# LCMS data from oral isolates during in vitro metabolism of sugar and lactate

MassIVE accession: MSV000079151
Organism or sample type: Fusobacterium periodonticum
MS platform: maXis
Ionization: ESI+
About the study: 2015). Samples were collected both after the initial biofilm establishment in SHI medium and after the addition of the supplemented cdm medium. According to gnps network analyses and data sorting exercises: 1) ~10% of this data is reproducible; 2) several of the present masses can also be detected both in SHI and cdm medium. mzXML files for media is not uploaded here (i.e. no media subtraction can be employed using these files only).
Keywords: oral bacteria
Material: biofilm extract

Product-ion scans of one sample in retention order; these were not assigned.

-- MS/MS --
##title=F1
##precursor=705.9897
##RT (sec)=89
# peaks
644.008,100.00
705.982,19.08
645.011,15.54
602.032,11.85
194.984,11.23
512.401,10.61
371.964,9.84
622.042,9.69
646.160,9.23
660.121,8.77
677.263,8.62
421.061,7.69
515.622,7.54
290.006,7.39
325.939,7.23
397.050,7.23
407.793,6.92
475.072,6.77

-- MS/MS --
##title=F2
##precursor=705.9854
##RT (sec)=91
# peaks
644.010,100.00
602.019,23.84
645.009,14.90
384.450,11.77
516.608,9.99
623.024,9.54
561.987,9.24
361.825,9.09
518.519,9.09
365.099,8.50
441.346,8.50
644.669,8.50
637.986,8.34
493.253,8.05
468.936,7.90
448.934,7.75
536.975,7.75
582.001,7.45

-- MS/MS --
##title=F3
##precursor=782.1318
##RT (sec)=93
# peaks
144.080,100.00
161.106,40.97
145.082,23.75
622.024,23.50
162.109,9.19
756.960,7.09
623.027,4.94
117.070,4.31
144.112,4.18
644.016,4.12
468.557,3.99
624.053,3.86
631.872,3.86
593.105,3.80
614.060,3.61
469.510,3.55
692.015,3.55
505.590,3.42

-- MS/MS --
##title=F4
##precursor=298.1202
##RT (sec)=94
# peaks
298.116,100.00
170.045,28.52
257.249,27.37
275.252,23.07
177.021,16.52
151.082,16.28
262.997,15.61
194.972,14.03
181.106,13.81
231.050,13.57
164.154,13.35
213.067,13.35
256.097,13.35
276.254,13.12
105.067,12.89
182.940,12.89
255.058,12.89
144.016,12.67

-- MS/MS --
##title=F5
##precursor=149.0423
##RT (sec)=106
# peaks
135.103,100.00
134.096,32.71
120.078,18.49
105.069,16.22
140.034,14.97
106.062,9.31
113.963,8.30
122.060,8.05
104.896,7.92
132.005,7.92
147.048,7.67
91.052,7.42
103.053,7.29
125.035,7.29
105.134,7.17
110.974,6.79
127.028,6.67
134.938,6.54

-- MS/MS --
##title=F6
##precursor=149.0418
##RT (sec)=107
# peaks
135.103,100.00
134.095,66.75
105.068,25.73
132.004,18.53
120.081,17.66
110.005,11.83
106.004,11.32
117.053,10.12
142.022,10.12
131.000,9.78
118.070,9.44
136.110,9.44
122.089,8.92
133.085,8.40
133.007,7.72
130.963,7.55
124.009,6.52
132.075,6.52

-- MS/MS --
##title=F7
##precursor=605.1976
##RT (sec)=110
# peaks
345.075,100.00
299.071,52.93
363.086,38.62
317.081,29.93
346.067,28.39
335.094,27.61
318.087,23.54
364.087,21.48
487.036,16.88
495.961,16.88
259.062,15.86
451.078,15.09
345.168,14.58
561.185,13.55
474.170,13.29
514.065,13.29
336.086,13.05
240.035,12.79

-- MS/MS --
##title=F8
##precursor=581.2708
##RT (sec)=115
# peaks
207.032,100.00
385.141,90.48
189.021,87.26
403.153,60.74
225.042,36.47
386.148,30.44
208.036,19.08
581.265,15.71
421.164,13.60
389.101,12.48
190.025,12.06
387.082,11.64
404.160,11.08
405.148,11.08
279.119,10.38
565.277,9.54
253.082,9.26
321.096,9.12

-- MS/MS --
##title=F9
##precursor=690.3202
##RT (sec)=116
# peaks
334.091,100.00
512.199,86.82
494.190,74.71
316.082,63.09
298.070,51.37
493.177,31.84
315.062,28.78
513.207,26.03
299.072,19.37
335.090,17.07
317.081,16.70
465.178,15.95
495.180,15.87
297.052,14.86
496.194,11.16
101.948,10.61
477.198,10.42
271.070,9.69

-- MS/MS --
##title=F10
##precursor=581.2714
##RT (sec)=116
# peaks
403.152,100.00
207.030,72.95
189.022,70.85
385.144,45.26
404.157,31.88
386.143,27.51
317.077,24.51
225.043,16.85
343.159,15.78
208.038,15.34
331.208,14.14
337.103,12.78
387.147,11.58
385.227,11.28
565.203,11.28
579.138,10.98
325.117,10.08
378.150,9.92

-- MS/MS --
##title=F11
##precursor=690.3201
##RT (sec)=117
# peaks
512.200,100.00
334.092,86.87
493.173,58.74
316.079,54.59
494.187,44.14
298.067,43.77
315.063,35.13
297.052,34.77
465.177,28.10
495.181,25.42
491.175,21.44
300.076,20.18
449.151,18.92
513.197,18.55
271.072,18.02
449.134,16.76
511.179,15.32
467.176,15.14

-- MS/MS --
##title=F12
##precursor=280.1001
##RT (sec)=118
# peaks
280.097,100.00
261.125,32.69
136.074,26.78
189.020,14.43
207.033,13.33
219.110,12.63
221.051,11.13
260.104,10.85
154.125,10.44
225.042,10.44
147.969,10.16
191.022,9.89
201.046,9.34
234.115,9.20
120.067,9.06
129.028,9.06
233.133,9.06
213.067,8.93

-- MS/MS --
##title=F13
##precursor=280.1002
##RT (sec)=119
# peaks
261.122,100.00
207.032,67.40
189.020,56.55
193.013,56.55
107.050,53.05
137.078,46.10
262.129,43.91
207.065,39.58
249.122,37.39
226.044,33.06
235.079,32.18
240.014,32.18
123.972,29.13
119.049,28.70
155.075,27.82
137.029,27.39
248.012,26.95
263.130,26.95

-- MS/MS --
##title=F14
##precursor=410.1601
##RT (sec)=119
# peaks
280.096,100.00
335.089,20.97
261.122,18.43
299.071,14.00
317.083,13.65
155.078,10.16
197.126,9.29
281.102,8.56
282.093,8.42
385.078,8.34
136.075,7.69
154.075,7.18
323.221,6.60
221.068,6.09
291.095,5.22
213.105,5.08
218.134,5.08
245.084,5.08

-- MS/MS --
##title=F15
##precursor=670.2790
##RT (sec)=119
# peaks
280.096,100.00
410.153,69.87
410.656,32.47
411.152,16.30
317.080,9.92
281.100,8.89
413.266,8.26
540.216,7.37
261.122,7.01
540.715,6.78
541.214,6.24
622.019,4.63
413.053,4.04
413.169,3.73
171.014,3.50
335.090,3.46
282.095,3.41
477.197,3.41

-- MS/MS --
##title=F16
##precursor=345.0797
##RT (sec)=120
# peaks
335.092,100.00
317.081,45.83
345.077,42.63
299.067,34.25
107.048,14.76
336.084,10.13
211.032,9.14
261.123,8.92
193.018,8.59
257.102,8.37
167.043,8.04
155.021,7.93
204.029,7.93
112.992,7.82
310.869,7.82
343.108,7.71
263.210,7.49
197.026,7.16

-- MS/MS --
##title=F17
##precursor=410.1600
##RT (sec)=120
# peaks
280.096,100.00
335.088,19.14
261.126,19.08
136.074,14.23
317.079,13.04
299.071,11.99
155.082,8.01
281.096,7.90
107.048,7.31
262.127,5.23
336.128,5.18
283.094,4.85
193.031,4.47
137.087,4.09
190.066,4.03
223.000,3.92
340.066,3.71
233.131,3.54

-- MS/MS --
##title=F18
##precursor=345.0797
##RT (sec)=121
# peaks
317.079,100.00
299.071,77.49
335.091,77.34
345.075,63.62
163.075,17.63
343.108,14.40
318.086,14.27
325.095,13.56
247.062,12.17
300.077,11.89
319.107,11.89
154.018,11.61
229.048,10.77
226.050,9.93
261.116,9.93
199.028,9.09
255.051,8.95
197.023,8.67

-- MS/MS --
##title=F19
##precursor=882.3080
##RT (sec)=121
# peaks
622.181,100.00
380.077,91.31
361.048,82.08
623.181,45.39
317.078,39.62
362.060,34.59
381.074,34.03
333.055,21.14
575.157,20.73
335.090,17.79
363.048,15.69
360.048,14.84
315.040,12.89
577.165,11.35
624.172,11.35
262.136,10.93
577.127,9.80
621.159,9.38

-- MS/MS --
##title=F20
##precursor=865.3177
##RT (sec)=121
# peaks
605.192,100.00
363.085,94.92
345.075,79.05
317.080,77.10
606.194,54.10
335.091,50.00
559.186,38.33
299.070,23.33
346.081,20.84
607.202,17.71
347.079,14.69
343.061,13.82
318.095,13.28
364.092,12.85
604.172,8.75
349.064,8.64
261.117,7.89
561.176,7.78

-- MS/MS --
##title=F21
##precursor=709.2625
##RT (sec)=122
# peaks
449.137,100.00
317.081,54.30
450.138,38.40
335.091,35.28
299.069,28.81
467.147,28.08
207.031,21.72
709.253,18.05
559.181,11.07
189.023,10.33
300.068,9.92
468.145,9.81
318.082,8.87
225.045,8.45
249.060,7.62
323.032,7.10
385.145,6.99
319.067,6.79

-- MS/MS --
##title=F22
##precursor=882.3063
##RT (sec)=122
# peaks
622.179,100.00
362.062,67.63
380.073,44.07
381.077,35.79
299.069,32.18
317.083,29.61
623.185,29.61
575.156,25.12
261.117,23.41
361.045,22.03
334.057,18.76
333.054,18.25
335.084,17.90
363.058,15.15
337.048,14.81
382.088,13.26
560.210,11.36
315.047,10.50

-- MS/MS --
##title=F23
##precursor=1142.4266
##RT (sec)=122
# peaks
380.074,100.00
622.182,80.91
362.065,52.59
623.181,47.56
882.292,24.79
624.187,24.52
381.077,23.02
283.102,13.76
448.487,12.13
284.109,9.67
547.499,9.27
404.108,7.76
485.552,7.63
621.431,7.35
710.672,7.35
361.045,7.22
363.071,7.22
520.061,7.22

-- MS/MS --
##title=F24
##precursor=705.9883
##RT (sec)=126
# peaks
644.008,100.00
705.981,29.37
602.007,17.49
645.010,14.03
169.016,12.54
650.015,11.39
334.903,10.56
684.090,9.57
207.026,9.41
487.273,9.24
562.072,9.24
582.011,8.91
409.446,8.75
590.196,8.58
316.066,8.25
456.904,8.25
502.003,7.92
323.834,7.59

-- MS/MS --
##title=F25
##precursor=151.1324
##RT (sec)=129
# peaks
135.103,100.00
134.096,47.71
105.070,28.00
151.129,20.39
132.001,15.44
136.106,14.28
120.081,12.45
122.091,8.98
110.005,7.95
94.066,7.60
118.065,7.14
119.066,7.14
146.995,6.80
141.001,6.68
106.075,6.57
103.053,6.45
110.972,5.41
131.020,5.41

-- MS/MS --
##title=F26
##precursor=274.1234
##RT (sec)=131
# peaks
130.065,100.00
207.031,41.58
189.020,29.66
225.043,24.06
233.121,22.42
147.007,14.95
268.963,14.95
210.956,14.72
161.030,14.49
201.137,14.49
214.070,14.26
219.975,13.78
257.015,13.55
148.112,13.09
194.012,13.09
153.023,12.85
235.937,12.62
178.988,12.15

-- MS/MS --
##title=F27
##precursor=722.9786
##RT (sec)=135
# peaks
644.009,100.00
645.008,19.69
529.626,16.19
414.030,15.10
644.825,14.88
438.970,13.34
268.989,12.92
677.141,12.70
495.992,12.26
599.545,11.82
462.892,11.60
476.995,11.60
386.978,11.38
653.180,11.16
414.917,10.94
413.394,10.72
623.014,10.50
517.952,10.06

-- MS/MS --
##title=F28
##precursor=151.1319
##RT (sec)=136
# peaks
135.104,100.00
134.094,32.81
151.129,30.22
136.106,24.56
103.053,19.39
105.070,17.93
120.080,12.92
110.085,11.63
122.104,10.83
131.032,10.83
138.023,10.66
148.022,10.66
132.002,10.50
115.055,10.18
130.061,10.18
97.066,9.85
108.987,8.72
133.005,8.72

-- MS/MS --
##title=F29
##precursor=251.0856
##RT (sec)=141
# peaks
207.033,100.00
189.022,87.56
249.119,65.52
227.140,62.05
228.143,57.92
230.116,50.33
211.965,43.45
167.014,42.08
213.023,42.08
128.024,41.39
101.999,40.67
232.996,40.67
99.981,39.29
220.064,39.29
195.038,38.61
209.146,38.61
92.965,37.23
223.026,37.23

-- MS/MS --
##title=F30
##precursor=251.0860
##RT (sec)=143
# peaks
207.030,100.00
249.116,82.83
189.019,73.74
105.067,56.57
195.039,52.02
207.110,35.86
192.938,34.34
231.106,32.83
139.023,31.82
187.024,30.81
191.176,30.81
214.047,30.81
247.086,30.81
186.945,30.30
158.046,29.80
193.134,29.80
227.138,29.80
151.050,28.28
